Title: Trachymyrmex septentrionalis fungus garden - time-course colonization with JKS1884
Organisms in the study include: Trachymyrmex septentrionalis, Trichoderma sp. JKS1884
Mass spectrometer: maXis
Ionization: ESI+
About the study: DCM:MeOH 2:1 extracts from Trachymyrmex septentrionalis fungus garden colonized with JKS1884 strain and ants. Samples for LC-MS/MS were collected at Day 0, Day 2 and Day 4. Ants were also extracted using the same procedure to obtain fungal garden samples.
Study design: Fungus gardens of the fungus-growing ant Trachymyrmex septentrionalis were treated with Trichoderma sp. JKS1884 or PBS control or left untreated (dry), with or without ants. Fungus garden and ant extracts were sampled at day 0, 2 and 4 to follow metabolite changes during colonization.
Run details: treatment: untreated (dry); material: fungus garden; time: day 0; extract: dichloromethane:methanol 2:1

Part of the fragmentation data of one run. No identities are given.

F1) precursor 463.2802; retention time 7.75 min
463.2805 [100] 355.2223 [51] 356.2256 [14] 159.1207 [4] 227.1797 [3] 357.2238 [3] 163.1535 [3] 131.0522 [3] 195.1402 [3] 461.3352 [2] 157.1058 [2] 236.2479 [2] 149.0983 [2] 219.1547 [2] 242.1986 [2] 139.0783 [2] 165.0948 [2] 373.2384 [2] 107.0890 [2] 215.1575 [2] 124.0748 [2] 121.1055 [2]

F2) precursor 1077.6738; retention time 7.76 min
1075.6592 [100] 1077.6823 [63] 917.5658 [23] 989.5968 [19] 915.5572 [16] 515.2718 [15] 109.1071 [14] 699.4237 [14] 351.1976 [13] 905.5375 [13] 589.3358 [12] 559.2940 [12] 655.3853 [11] 827.4641 [11] 489.2399 [11] 929.5569 [11] 275.2004 [11] 475.2637 [10] 671.3661 [10] 916.5787 [10] 519.3127 [10] 681.3716 [10]

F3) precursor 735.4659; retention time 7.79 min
475.2660 [100] 563.3506 [73] 223.1316 [63] 335.2172 [54] 195.0989 [44] 211.0567 [44] 463.2700 [42] 323.1457 [41] 184.0744 [37] 251.1291 [36] 531.2964 [34] 391.2403 [33] 445.2592 [32] 311.1478 [30] 545.3397 [30] 476.2649 [29] 433.2602 [27] 267.1242 [26] 423.2309 [25] 647.3743 [23] 198.0515 [22] 735.4712 [21]

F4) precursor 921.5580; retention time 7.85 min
493.3831 [100] 749.4495 [64] 405.2244 [44] 921.5557 [41] 715.4343 [38] 589.3321 [34] 645.3635 [31] 577.3340 [29] 229.1399 [28] 659.3675 [26] 461.2550 [26] 494.3891 [24] 421.2182 [24] 477.2456 [23] 417.2254 [23] 531.3433 [22] 247.1294 [21] 309.1321 [20] 239.1357 [20] 151.1158 [20] 349.2293 [19] 195.1025 [18]

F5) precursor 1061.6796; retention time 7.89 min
1061.6826 [100] 901.5677 [21] 973.5880 [20] 717.4487 [17] 975.5970 [14] 153.1287 [14] 974.5924 [14] 902.5651 [13] 277.2166 [12] 1059.6627 [12] 617.3666 [12] 1027.6686 [11] 783.4572 [11] 813.4730 [11] 662.4264 [11] 867.5767 [11] 403.2485 [10] 419.2323 [10] 915.6056 [10] 629.3622 [10] 715.4176 [9] 1027.7081 [9]

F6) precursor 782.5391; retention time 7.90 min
184.0751 [100] 201.0397 [12] 203.0537 [10] 782.5433 [9] 390.2994 [8] 404.3124 [6] 320.2548 [6] 185.0788 [5] 313.1237 [3] 582.3572 [3] 554.3289 [3] 326.3751 [3] 185.0430 [3]

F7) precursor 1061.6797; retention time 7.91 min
1061.6790 [100] 973.5913 [19] 901.5727 [16] 915.5916 [14] 1059.6676 [14] 717.4561 [13] 885.5782 [12] 813.4763 [12] 974.5895 [11] 263.1222 [11] 783.5010 [10] 917.5723 [10] 1058.6357 [10] 433.2203 [10] 573.3433 [10] 755.4717 [9] 975.6044 [9] 281.1348 [9] 730.4680 [9] 773.4869 [9] 334.2097 [9] 741.4387 [9]

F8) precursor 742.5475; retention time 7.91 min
603.5361 [100] 184.0772 [38] 604.5408 [35] 138.0940 [26] 275.2378 [23] 265.2551 [22] 257.2245 [22] 274.2367 [22] 278.2519 [22] 272.2570 [22] 273.2245 [20] 274.2550 [17] 308.2955 [15] 260.2498 [14] 277.2195 [13] 109.1053 [13] 250.2579 [13] 199.1471 [13] 205.1974 [12] 139.1171 [11] 173.1285 [11] 145.1078 [11]

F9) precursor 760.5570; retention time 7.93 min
184.0749 [100] 272.2616 [20] 138.0957 [18] 290.2500 [14] 274.2528 [13] 257.2278 [11] 278.2438 [10] 291.2433 [9] 275.2355 [9] 273.2261 [8] 292.2591 [8] 308.2637 [7] 273.2587 [7] 178.1255 [6] 185.0765 [6] 126.0993 [6] 161.1038 [5] 261.2252 [5] 105.0726 [5] 145.1005 [4] 546.4871 [4] 143.0887 [4]

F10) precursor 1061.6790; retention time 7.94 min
1061.6763 [100] 1059.6659 [43] 901.5640 [35] 973.5875 [22] 755.4706 [17] 741.4658 [16] 915.5782 [16] 333.2057 [15] 743.4669 [15] 974.5847 [15] 629.3643 [14] 717.4498 [14] 975.5884 [14] 729.4614 [12] 617.3648 [11] 827.4977 [11] 335.2176 [11] 727.4658 [11] 757.4634 [11] 902.5705 [10] 811.4899 [10] 889.5574 [10]

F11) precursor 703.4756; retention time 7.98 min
615.3832 [100] 463.2654 [60] 184.0759 [56] 527.2972 [53] 335.2173 [52] 223.1314 [48] 303.1541 [46] 597.3747 [43] 616.3845 [36] 391.2430 [28] 445.2562 [27] 475.2643 [25] 211.0594 [25] 502.3631 [24] 317.2086 [23] 528.2997 [23] 486.2903 [23] 311.1488 [23] 247.1335 [21] 433.2505 [19] 598.3829 [18] 375.1819 [18]

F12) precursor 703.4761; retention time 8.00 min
615.3889 [100] 487.2648 [99] 184.0748 [85] 463.2670 [75] 527.2997 [61] 597.3702 [49] 335.2159 [49] 391.2411 [48] 575.3594 [47] 247.1345 [44] 446.2641 [42] 209.1151 [34] 475.2664 [34] 303.1565 [33] 211.0581 [31] 616.3865 [31] 488.2726 [29] 502.3635 [29] 557.3516 [28] 433.2606 [27] 489.2764 [27] 263.1261 [26]
